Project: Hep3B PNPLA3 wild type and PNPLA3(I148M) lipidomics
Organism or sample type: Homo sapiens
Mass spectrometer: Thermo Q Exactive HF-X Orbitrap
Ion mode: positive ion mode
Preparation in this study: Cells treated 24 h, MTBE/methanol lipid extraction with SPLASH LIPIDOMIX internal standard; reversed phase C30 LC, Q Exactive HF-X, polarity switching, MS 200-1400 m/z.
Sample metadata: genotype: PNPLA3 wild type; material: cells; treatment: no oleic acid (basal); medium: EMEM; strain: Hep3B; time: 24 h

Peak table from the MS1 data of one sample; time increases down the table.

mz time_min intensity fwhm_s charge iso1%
746.489 11.93 2.8e6 10 - -
1595.177 11.93 1.7e6 10 - -
341.305 11.93 1.4e6 14 - -
367.320 11.93 1.0e6 10 - -
717.560 11.93 9.5e5 28 - -
1583.180 11.93 7.5e5 5 - -
1519.147 11.95 2.7e6 11 - -
570.547 11.95 1.2e6 8 - -
766.346 11.95 1.1e6 8 - -
1512.097 11.96 3.3e6 10 1 74
818.605 11.96 2.5e6 30 - -
214.477 11.96 2.4e6 24 - -
1488.098 11.96 1.8e6 7 1 85
1521.155 11.96 1.6e6 15 - -
852.572 11.96 1.4e6 10 - -
1580.161 11.96 1.2e6 16 - -
1528.122 11.96 1.2e6 12 - -
1524.097 11.96 1.0e6 14 1 86
803.895 11.96 1.0e6 9 - -
817.387 11.96 1.0e6 10 - -
894.606 11.96 9.1e5 3 - -
778.899 11.96 8.6e5 8 - -
1477.103 11.96 8.0e5 14 - -
820.612 11.98 1.0e6 7 - -
868.588 11.98 1.0e6 8 - -
1582.174 11.98 9.8e5 8 - -
777.565 11.98 8.4e5 10 - -
1545.165 11.98 8.0e5 10 - -
601.519 11.99 4.3e6 9 1 45
1576.129 11.99 2.1e6 12 1 74
810.510 11.99 1.3e6 10 - -
1574.117 11.99 8.3e5 6 1 109
1550.115 12.00 2.6e6 12 1 91
1532.063 12.00 2.3e6 6 1 110
1508.069 12.00 2.0e6 5 1 115
1655.108 12.00 1.3e6 4 1 72
1472.068 12.00 1.2e6 6 1 74
1579.148 12.00 1.0e6 10 - -
1471.055 12.00 8.0e5 3 - -
632.525 12.00 7.1e5 6 - -
818.568 12.02 4.9e6 13 1 59
793.593 12.02 2.9e6 21 - -
1538.111 12.02 2.7e6 9 1 74
1520.150 12.02 1.8e6 17 - -
760.372 12.02 9.7e5 4 - -
807.637 12.02 8.2e5 7 - -
625.519 12.03 6.6e6 9 1 49
911.562 12.03 1.3e6 8 - -
684.203 12.03 1.1e6 25 - -
1559.085 12.03 1.1e6 6 1 91
1496.066 12.03 8.7e5 13 - -
468.389 12.03 7.8e5 24 - -
1476.097 12.03 7.3e5 14 - -
930.606 12.05 5.5e6 6 1 71
627.534 12.05 4.9e6 10 - -
653.550 12.05 3.4e6 7 1 56
563.503 12.05 2.3e6 11 1 56
913.579 12.05 1.7e6 7 - -
800.541 12.05 7.4e5 6 - -
816.622 12.05 5.6e5 4 - -
692.558 12.06 3.1e6 21 1 52
1578.142 12.06 1.4e6 13 - -
762.563 12.06 8.9e5 6 - -
846.599 12.06 5.4e5 7 - -
1537.098 12.08 1.4e6 7 - -
214.474 12.08 1.4e6 18 - -
227.070 12.08 1.3e6 8 - -
651.535 12.08 1.1e6 19 1 50
1558.079 12.08 1.0e6 9 - -
628.538 12.09 2.2e6 10 - -
1498.083 12.09 1.1e6 10 1 89
1523.087 12.09 6.1e5 9 - -
792.590 12.11 6.1e6 21 - -
589.519 12.11 3.0e6 10 1 43
790.537 12.11 2.4e6 11 1 46
932.618 12.11 1.5e6 13 - -
752.519 12.12 1.3e6 7 - -
851.562 12.12 8.6e5 5 - -
1485.075 12.13 5.7e5 5 - -
482.405 12.15 1.1e6 35 - -
1500.094 12.15 1.0e6 17 1 92
1522.084 12.15 8.6e5 7 - -
684.611 12.15 7.6e5 25 - -
700.528 12.15 7.2e5 7 - -
582.510 12.15 5.4e5 15 - -
713.655 12.16 2.6e6 9 - -
282.279 12.16 9.9e5 10 - -
666.658 12.16 9.7e5 27 - -
1332.079 12.16 9.0e5 8 1 72
313.321 12.16 6.2e5 22 - -
1548.100 12.16 5.5e5 5 - -
695.645 12.16 4.9e5 5 - -
264.268 12.18 3.0e6 7 1 24
576.475 12.18 2.5e6 6 1 44
1076.032 12.18 1.6e6 6 1 98
880.590 12.18 1.3e6 7 1 45
1564.127 12.18 1.2e6 10 1 77
668.617 12.18 9.8e5 18 - -
1344.078 12.18 9.3e5 9 1 87
1306.065 12.18 9.2e5 8 1 103
724.604 12.18 7.0e5 22 - -
743.604 12.18 5.5e5 5 - -
1371.100 12.18 4.9e5 6 - -
613.519 12.19 4.3e6 6 1 46
502.498 12.19 3.3e6 7 1 44
570.457 12.19 2.0e6 32 1 39
716.557 12.19 2.0e6 33 - -
1508.067 12.19 9.9e5 5 - -
639.534 12.19 8.9e5 10 - -
688.520 12.19 8.0e5 29 - -
1124.975 12.19 7.9e5 7 1 82
490.499 12.19 5.5e5 3 - -
703.541 12.19 5.4e5 19 - -
582.556 12.21 2.4e6 7 1 43
848.616 12.21 2.0e6 24 - -
707.605 12.21 8.1e5 18 - -
693.687 12.21 6.4e5 9 - -
694.690 12.21 5.9e5 5 - -
682.653 12.22 2.5e6 25 - -
767.628 12.22 5.8e5 16 - -
864.575 12.24 2.9e6 9 1 47
894.606 12.24 7.5e5 15 1 57
711.565 12.24 5.2e5 6 - -
776.544 12.25 5.8e6 13 1 42
886.632 12.25 3.5e6 12 - -
614.483 12.25 1.8e6 28 1 39
641.550 12.25 1.5e6 5 1 48
591.534 12.25 1.3e6 13 1 51
687.631 12.25 9.5e5 28 - -
888.638 12.25 7.9e5 16 - -
617.550 12.25 6.8e5 13 - -
918.606 12.27 2.6e6 6 1 60
526.431 12.27 1.6e6 53 1 36
745.656 12.27 1.5e6 15 - -
702.536 12.27 1.3e6 58 - -
665.598 12.27 1.3e6 22 - -
540.447 12.27 1.1e6 30 - -
901.578 12.27 8.7e5 9 - -
672.525 12.27 7.8e5 25 - -
246.101 12.27 7.7e5 35 - -
643.564 12.27 7.3e5 9 - -
653.550 12.27 6.9e5 15 1 59
810.550 12.27 4.9e5 7 - -
214.471 12.28 9.2e5 10 - -
699.603 12.28 8.8e5 19 - -
746.671 12.28 8.2e5 18 1 50
703.655 12.28 5.7e5 16 - -
1628.111 12.28 5.0e5 4 1 99
887.635 12.29 2.3e6 12 - -
665.655 12.29 1.9e6 25 - -
860.541 12.29 5.5e5 11 1 62
644.570 12.29 4.9e5 4 - -
719.649 12.29 4.9e5 13 - -
702.622 12.31 6.1e6 27 1 35
274.274 12.31 1.6e6 20 1 27
683.608 12.31 1.4e6 29 - -
723.601 12.31 1.3e6 19 - -
556.442 12.31 1.0e6 33 - -
849.620 12.31 1.0e6 24 1 55
600.468 12.31 9.6e5 27 - -
584.473 12.31 9.0e5 34 - -
504.041 12.31 5.3e5 11 - -
820.581 12.32 3.3e6 12 1 47
628.499 12.32 8.4e5 38 - -
666.601 12.32 6.0e5 19 - -
695.644 12.32 5.9e5 7 - -
833.653 12.32 5.7e5 11 - -
844.584 12.34 2.6e6 8 1 57
667.613 12.34 1.6e6 37 - -
714.658 12.34 1.4e6 9 1 30
702.651 12.34 1.1e6 24 - -
657.593 12.34 9.7e5 30 - -
644.494 12.34 8.5e5 31 - -
496.420 12.34 8.2e5 33 - -
483.408 12.34 5.7e5 9 - -
681.650 12.35 4.5e6 25 - -
742.573 12.35 1.2e6 25 - -
729.660 12.35 1.0e6 17 - -
608.525 12.35 8.8e5 7 - -
730.682 12.35 7.7e5 21 - -
855.641 12.35 5.6e5 5 - -
801.610 12.37 1.3e6 13 - -
512.415 12.37 1.2e6 15 - -
683.657 12.37 6.5e5 18 - -
718.574 12.38 5.0e6 19 1 52
828.622 12.38 1.1e6 11 - -
802.560 12.38 7.9e5 18 - -
658.596 12.38 7.0e5 13 - -
874.557 12.38 6.5e5 6 - -
438.379 12.38 6.4e5 16 - -
817.388 12.38 5.7e5 18 - -
822.541 12.40 1.5e6 7 1 37
718.646 12.40 1.1e6 29 - -
791.049 12.40 9.5e5 8 - -
854.637 12.40 7.6e5 10 - -
803.895 12.40 6.2e5 12 - -
700.527 12.40 5.8e5 6 - -
744.589 12.41 1.7e6 15 1 53
784.500 12.41 1.5e6 8 - -
810.511 12.41 9.9e5 8 - -
848.557 12.41 9.1e5 12 1 70
858.596 12.43 3.1e6 7 1 40
882.598 12.43 1.8e6 5 1 57
658.510 12.43 1.5e6 33 1 39
810.689 12.43 1.0e6 11 - -
856.582 12.44 5.7e6 5 1 53
757.620 12.44 1.7e6 8 - -
772.522 12.44 1.5e6 6 - -
719.541 12.44 7.1e5 5 - -
564.535 12.46 1.9e6 7 - -
577.519 12.46 9.0e5 14 - -
601.518 12.46 6.8e5 4 - -
932.622 12.47 6.0e6 6 1 58
740.422 12.47 3.5e6 11 - -
1544.163 12.47 3.2e6 7 1 93
546.524 12.47 2.2e6 7 - -
1568.161 12.49 5.1e6 4 1 80
1594.178 12.49 4.6e6 7 1 88
655.565 12.49 4.6e6 7 1 43
728.785 12.49 4.0e6 10 - -
1506.142 12.49 2.2e6 6 1 66
729.776 12.49 2.0e6 9 - -
741.439 12.49 1.8e6 8 - -
1518.144 12.50 3.5e6 6 1 78
734.929 12.50 1.9e6 4 - -
915.595 12.50 1.8e6 5 - -
1516.128 12.50 1.5e6 6 1 118
1476.098 12.50 1.4e6 6 1 124
1502.116 12.52 2.9e6 5 1 96
1530.138 12.52 2.1e6 11 1 106
759.068 12.52 1.4e6 6 - -
1597.194 12.53 2.7e6 9 - -
734.711 12.53 1.8e6 9 - -
1495.039 12.53 1.3e6 3 - -
760.758 12.54 3.8e6 12 - -
889.579 12.56 4.7e6 5 1 53
1649.157 12.56 3.6e6 9 1 80
1528.130 12.56 3.2e6 9 - -
765.599 12.56 2.3e6 17 - -
798.540 12.56 2.2e6 13 - -
214.472 12.57 4.2e6 8 - -
760.457 12.59 5.7e6 4 2 87
760.735 12.59 4.2e6 13 - -
761.978 12.59 2.5e6 12 - -
1531.652 12.59 1.9e6 14 - -
767.772 12.60 4.1e6 14 - -
1526.116 12.60 2.9e6 9 1 94
779.560 12.60 2.0e6 10 - -
761.198 12.60 1.8e6 8 - -
1900.953 12.60 1.8e6 4 - -
302.790 12.60 1.7e6 37 - -
1529.134 12.62 3.2e6 11 - -
755.479 12.63 4.5e6 14 - -
1913.460 12.63 1.8e6 7 - -
1521.283 12.63 1.7e6 8 - -
1578.148 12.64 6.1e6 10 1 110
760.411 12.64 3.4e6 21 - -
1584.099 12.64 3.3e6 5 1 102
1543.145 12.64 2.4e6 21 - -
1932.928 12.64 2.1e6 7 - -
214.459 12.64 1.2e6 8 - -
771.573 12.66 2.7e6 14 - -
1151.866 12.66 2.1e6 13 - -
760.433 12.67 3.3e6 19 1 55
760.970 12.69 3.7e6 10 - -
728.605 12.69 2.0e6 4 - -
783.637 12.69 1.7e6 10 - -
551.503 12.69 1.5e6 6 - -
1452.099 12.69 1.4e6 11 - -
799.545 12.70 1.7e6 10 - -
214.468 12.72 3.9e6 3 - -
1544.153 12.72 2.3e6 9 - -
910.645 12.72 2.1e6 6 - -
794.107 12.72 1.4e6 7 - -
790.613 12.73 4.2e6 17 - -
1164.369 12.73 2.4e6 8 - -
1542.143 12.73 1.9e6 18 - -
786.207 12.73 1.2e6 9 - -
1453.103 12.75 1.1e6 10 - -
787.004 12.76 1.5e6 11 - -
804.621 12.76 1.1e6 9 - -
800.608 12.76 9.9e5 8 - -
824.616 12.78 3.0e6 26 - -
865.579 12.78 2.3e6 9 - -
605.549 12.79 6.7e6 7 1 58
882.606 12.79 6.1e6 7 1 48
750.544 12.79 1.9e6 5 - -
781.558 12.79 1.3e6 11 - -
754.496 12.82 5.3e6 6 - -
740.520 12.82 4.2e6 8 1 36
890.591 12.82 1.7e6 13 - -
781.182 12.82 1.7e6 17 - -
1436.068 12.83 6.8e6 7 1 97
814.560 12.83 4.1e6 11 1 63
780.192 12.83 3.3e6 12 - -
793.086 12.83 3.2e6 16 - -
825.618 12.83 1.8e6 12 - -
794.100 12.83 1.1e6 13 - -
1526.114 12.86 1.6e6 13 1 102
1001.905 12.88 2.0e6 14 - -
780.554 12.88 1.7e6 16 - -
643.565 12.88 1.5e6 5 - -
1570.178 12.89 5.7e6 12 1 99
833.586 12.89 2.9e6 11 - -
920.621 12.89 1.9e6 9 - -
682.654 12.89 1.6e6 3 - -
214.479 12.89 6.8e5 8 - -
766.536 12.91 5.5e6 10 1 51
963.905 12.91 5.1e6 7 1 71
1596.193 12.91 4.7e6 13 1 96
202.646 12.91 9.6e5 8 - -
754.616 12.92 1.9e6 11 - -
788.650 12.92 1.1e6 6 - -
760.963 12.92 1.0e6 15 - -
817.385 12.94 1.6e6 6 - -
750.523 12.94 1.1e6 6 - -
1544.159 12.94 9.4e5 7 - -
832.582 12.95 5.4e6 9 - -
1620.193 12.95 1.9e6 9 1 93
803.900 12.95 1.7e6 7 - -
836.663 12.95 1.1e6 12 - -
202.651 12.95 9.7e5 8 - -
866.588 12.96 3.7e6 8 1 46
810.511 12.96 3.0e6 6 - -
864.575 12.96 1.6e6 5 1 83
783.638 12.96 1.1e6 19 - -
1486.084 12.98 4.6e6 6 1 112
1000.900 12.98 2.6e6 14 - -
1565.127 12.98 1.4e6 14 - -
836.569 12.98 1.0e6 8 - -
908.621 12.99 3.0e6 11 1 60
631.566 12.99 1.8e6 15 - -
665.655 12.99 1.2e6 10 - -
1027.914 12.99 9.8e5 5 - -
1604.163 13.01 1.7e6 13 1 95
891.595 13.01 1.5e6 13 - -
1503.120 13.01 1.5e6 9 - -
1917.388 13.01 1.2e6 6 - -
732.587 13.01 8.3e5 6 - -
556.443 13.01 6.7e5 4 - -
768.487 13.02 5.1e6 10 1 45
1005.856 13.02 2.0e6 9 1 86
1916.894 13.02 1.5e6 7 1 76
632.569 13.02 1.4e6 14 - -
768.379 13.02 1.3e6 6 3 134
341.305 13.02 1.1e6 10 - -
817.578 13.02 9.5e5 9 - -
214.464 13.04 2.6e6 9 - -
579.535 13.04 2.2e6 6 - -
1931.374 13.04 1.7e6 7 2 149
1929.893 13.04 1.5e6 6 1 89
1536.601 13.04 1.4e6 7 - -
1581.164 13.05 3.6e6 16 - -
1919.875 13.05 2.8e6 6 2 115
768.941 13.05 1.7e6 9 2 93
1502.114 13.05 1.7e6 12 - -
1518.137 13.05 1.3e6 10 - -
1558.097 13.07 6.6e6 10 1 110
762.368 13.07 4.5e6 9 - -
606.554 13.07 3.0e6 18 - -
775.831 13.07 2.2e6 8 - -
1547.599 13.07 1.7e6 4 - -
806.505 13.07 1.6e6 12 - -
1941.395 13.07 1.3e6 5 1 117
768.146 13.07 1.2e6 7 - -
852.507 13.07 1.1e6 7 - -
774.562 13.07 1.1e6 5 - -
774.815 13.08 4.4e6 9 - -
1548.097 13.08 1.5e6 6 - -
1542.142 13.08 8.4e5 15 - -
803.897 13.08 7.2e5 8 - -
820.584 13.09 3.8e6 7 1 43
934.636 13.09 1.1e6 9 - -
1516.128 13.11 1.8e6 12 1 85
552.535 13.11 1.2e6 4 - -
534.524 13.11 1.2e6 10 - -
607.557 13.11 8.5e5 10 - -
1551.120 13.11 8.5e5 7 - -
653.549 13.12 3.5e6 6 1 43
733.621 13.12 2.9e6 11 1 41
760.648 13.12 2.3e6 10 - -
537.535 13.12 1.5e6 36 - -
888.647 13.12 1.3e6 14 1 65
540.535 13.12 1.2e6 7 - -
864.638 13.12 1.1e6 21 - -
816.548 13.14 1.3e6 4 - -
1588.132 13.14 8.4e5 9 1 118
828.574 13.15 1.9e6 10 - -
1582.169 13.15 1.6e6 19 - -
1584.118 13.15 1.4e6 9 1 81
867.594 13.15 1.1e6 11 - -
1576.135 13.15 9.7e5 9 1 97
767.771 13.15 8.9e5 10 - -
755.480 13.15 7.2e5 10 - -
754.534 13.15 6.8e5 8 - -
793.089 13.17 1.6e6 21 - -
663.495 13.17 1.5e6 5 - -
339.289 13.17 1.1e6 10 - -
794.106 13.17 1.0e6 13 - -
641.514 13.17 9.7e5 8 - -
